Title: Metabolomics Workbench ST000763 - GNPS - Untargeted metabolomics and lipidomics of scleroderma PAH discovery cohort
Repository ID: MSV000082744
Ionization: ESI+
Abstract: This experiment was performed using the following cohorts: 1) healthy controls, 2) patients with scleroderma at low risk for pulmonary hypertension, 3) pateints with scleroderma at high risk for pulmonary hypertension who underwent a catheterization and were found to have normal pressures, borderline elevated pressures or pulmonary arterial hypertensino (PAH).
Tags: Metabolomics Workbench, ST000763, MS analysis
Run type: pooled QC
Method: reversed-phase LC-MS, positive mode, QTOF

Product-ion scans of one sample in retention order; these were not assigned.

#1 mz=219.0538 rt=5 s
54.9861:60
98.9716:1000
158.9902:169
159.0252:343

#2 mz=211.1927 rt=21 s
88.1092:1000
98.9816:34
112.8908:697
127.0504:87
149.0565:31
151.0706:71
165.0410:62
165.0841:52
169.0938:108
169.1076:40
193.0746:82

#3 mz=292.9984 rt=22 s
112.8959:1000
136.9399:138
292.9981:90

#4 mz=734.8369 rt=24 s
112.8956:125
136.9389:115
218.9429:106
234.9155:75
268.8313:36
276.9007:134
284.8082:41
292.8740:702
292.9982:139
300.9473:93
308.8466:82
316.9184:177
332.8929:48
374.8831:42
390.8501:97
398.9187:75
414.8973:42
440.7433:70
440.9120:50
456.8824:286
457.0003:74
472.8535:248
472.9784:71
480.9183:42
480.9348:54
488.8275:38
538.7189:117
538.8840:143
554.8606:477
562.7602:60
570.8286:158
578.8992:77
636.6730:66
636.8208:41
636.8601:259
734.8387:1000

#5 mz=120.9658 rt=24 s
61.0397:95
61.0654:172
79.0739:29
79.9883:132
120.9623:1000

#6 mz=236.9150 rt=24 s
136.9406:505
138.9388:1000
236.9145:324

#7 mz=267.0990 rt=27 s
94.9272:12
94.9343:26
98.9852:41
121.0633:39
136.9422:28
165.0513:15
168.9545:31
176.8742:24
184.0350:24
184.1882:64
207.0639:26
207.0995:98
221.1142:18
235.1342:9
249.1181:28
249.1348:47
249.1839:47
267.1002:1000

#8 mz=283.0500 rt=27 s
91.0571:7
102.9670:6
114.9601:12
119.0507:15
156.0795:5
162.9870:8
181.0830:12
201.0859:16
208.9723:6
213.1347:10
223.0367:7
223.0842:9
223.1044:15
247.1122:5
247.1361:7
250.9657:8
251.0801:5
283.0493:1000

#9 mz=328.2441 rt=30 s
85.0311:47
88.1134:127
93.0712:47
101.1089:46
102.1305:33
159.1205:72
169.0689:38
171.1124:42
205.1947:31
209.1225:64
227.0718:127
229.2065:41
237.1167:49
239.1839:50
243.1366:33
255.1213:60
265.1853:52
269.1853:44
275.1984:166
293.1735:90
293.2126:1000
310.1576:38
310.2123:38
311.1572:33
311.1762:65
311.1919:83
311.2180:227

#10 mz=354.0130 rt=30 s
58.0657:40
97.0831:51
99.0945:52
105.9705:101
134.9969:262
149.9631:112
161.0065:50
161.0151:157
162.0173:66
163.0275:140
164.9843:33
192.9942:91
194.0181:54
207.0233:178
220.9917:58
237.9988:181
251.0090:1000
266.0342:245
294.9330:414
310.0189:608
319.1605:93
319.1983:175
321.8439:47
337.2195:36
337.2350:72
354.0156:687

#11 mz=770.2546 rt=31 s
200.0361:35
383.1462:35
383.1871:56
383.9774:86
384.0816:198
384.1809:35
409.1586:94
425.1365:1000
426.1393:216
428.1349:35

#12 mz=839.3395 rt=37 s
425.1366:286
453.1678:1000
839.3401:146

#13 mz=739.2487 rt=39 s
353.0784:38
425.1353:1000
453.1689:263
454.1701:259

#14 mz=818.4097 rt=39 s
119.0871:107
135.0798:32
267.1277:33
281.1378:32
387.1817:198
404.2051:108
415.2086:1000
432.2363:450
453.1607:32
818.4072:247

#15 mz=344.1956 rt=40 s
59.0626:235
85.0297:171
88.1109:46
98.9841:173
152.0634:33
174.9936:120
201.0513:119
215.0261:94
241.2413:48
251.0002:197
277.1757:74
285.2044:89
286.1430:173
291.2354:70
309.2373:39
309.2518:57
327.0093:381
327.0767:1000
327.2451:42
344.1964:309

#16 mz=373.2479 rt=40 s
59.0635:361
88.1137:788
115.0544:34
135.0475:45
201.0553:249
286.1439:1000
290.1126:44
313.0997:30
356.1075:55
373.2470:740

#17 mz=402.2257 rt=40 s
88.1139:1000
402.2291:439

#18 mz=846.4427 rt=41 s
119.0862:102
281.1358:54
415.2114:1000
432.2364:531
846.4411:307

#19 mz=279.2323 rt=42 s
88.1134:41
98.9761:1000
149.0231:351
158.9969:501
159.0326:684
201.0475:253
219.0203:60
219.0526:192
219.0890:203
279.2318:122

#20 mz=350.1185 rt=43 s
85.0425:152
88.1106:308
98.9880:109
113.0601:262
176.9928:73
263.2014:400
290.1750:373
301.1993:570
315.2053:292
333.1948:1000
333.2515:200
333.3095:100

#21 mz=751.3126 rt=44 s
337.1054:212
437.1934:1000
453.1605:72
707.1126:30
751.3116:200

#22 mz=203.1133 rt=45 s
82.9990:891
83.9990:55
101.0105:1000
102.0915:122
120.9664:33
142.0313:72
143.0194:288
143.0554:830
168.1091:117
186.1196:164
203.1123:343

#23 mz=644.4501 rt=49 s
230.2469:1000
459.2773:208
591.4611:30
606.2506:32
609.4584:88
644.4435:253

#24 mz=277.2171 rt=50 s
54.9924:31
98.9755:1000
109.0630:58
129.0712:63
133.1013:32
135.0894:96
137.0553:154
156.9863:52
157.0148:972
158.0099:191
158.9935:200
159.0338:104
161.0953:351
161.1338:53
163.0790:35
175.1142:55
176.1083:37
177.1268:37
179.1009:37
192.0827:115
193.1295:96
203.1097:305
216.9461:61
217.0423:285
217.0698:41
217.0806:61
219.1261:61
221.1177:373
235.1552:106
259.2027:67

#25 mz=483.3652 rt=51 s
119.0846:47
120.0931:32
131.0833:33
203.1417:52
278.2297:36
279.2327:85
280.2406:158
297.2133:50
300.2392:75
328.2802:79
332.2767:106
370.3152:105
377.3489:42
388.3408:86
394.3202:86
401.3456:58
402.3306:65
402.3401:44
402.3534:235
403.2536:58
412.3273:312
423.2533:60
429.3358:83
430.3398:832
447.3495:261
448.3531:1000
465.3499:94
466.3622:851

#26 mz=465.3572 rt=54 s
123.1172:26
135.1170:20
149.1294:21
179.1417:46
203.1397:16
205.1907:33
279.2310:130
285.2193:19
287.2083:20
291.2240:39
295.1802:20
315.2371:77
317.2481:31
319.2536:41
337.2310:21
361.2301:33
383.1087:17
383.3257:68
385.2947:57
387.3351:23
393.3051:23
401.3292:133
401.3490:23
405.1818:35
411.3289:239
429.3296:509
447.3454:507
465.3509:1000

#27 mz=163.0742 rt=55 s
51.0297:63
77.0401:708
102.9700:54
103.0948:68
105.0345:1000
163.0755:957

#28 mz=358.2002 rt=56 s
91.0548:103
149.0230:190
152.0630:27
167.0952:35
205.0841:129
228.1013:30
239.0697:45
247.0568:22
256.9633:74
298.1743:20
313.1450:375
341.0937:630
358.2027:1000

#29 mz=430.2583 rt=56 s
88.0769:48
88.1138:1000
115.0784:37
430.2577:769

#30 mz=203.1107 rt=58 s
82.9994:854
84.0011:53
84.9982:80
101.0081:609
128.0643:131
133.1075:133
143.0166:345
143.0559:1000
161.0528:37
161.0947:288

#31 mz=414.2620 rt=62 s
88.1144:168
101.1183:61
102.1279:1000
263.1207:78
361.3022:37
379.3108:85
397.2190:39
397.3308:101
414.2594:141

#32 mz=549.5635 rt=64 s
256.3005:1000
257.3041:113
258.3069:43
549.5695:563

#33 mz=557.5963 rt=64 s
256.3007:1000
557.5989:188

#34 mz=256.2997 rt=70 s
57.0735:52
58.0685:23
60.0840:98
71.0880:28
85.1030:14
256.3000:1000

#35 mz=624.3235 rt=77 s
104.1106:30
203.0061:31
256.3014:91
461.2031:280
483.2464:380
503.1859:256
507.2327:38
521.2057:40
542.3198:972
564.2385:106
564.2977:150
566.3168:39
589.4439:42
607.4586:47
624.3181:1000

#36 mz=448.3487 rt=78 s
60.0824:25
84.0814:8
85.0313:27
113.0562:9
121.1064:10
129.0188:38
139.0033:28
147.1140:14
157.0117:37
185.0807:46
213.0761:29
217.0412:8
259.1499:28
259.1637:39
267.0073:13
285.2314:49
309.1868:10
322.1836:10
329.1585:138
353.0574:11
353.0780:16
361.2219:38
375.1169:11
385.3021:11
395.2926:11
403.2314:222
412.3328:47
413.1084:80
413.2798:33
413.3061:66
430.3391:30
431.1080:18
431.1622:30
431.1886:12
431.3366:18
448.3420:1000

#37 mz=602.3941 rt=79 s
184.0741:95
526.3311:56
544.3391:1000
602.3922:121

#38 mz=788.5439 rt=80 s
256.3000:1000
520.3375:33
542.3198:59
788.5515:273

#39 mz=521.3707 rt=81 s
86.0980:44
104.1085:231
105.1116:71
125.0003:75
184.0739:1000
185.0771:317
338.2786:48
444.2607:31
503.3335:618
519.6846:40

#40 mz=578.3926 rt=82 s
184.0730:105
502.3289:62
520.3398:1000
578.3922:140
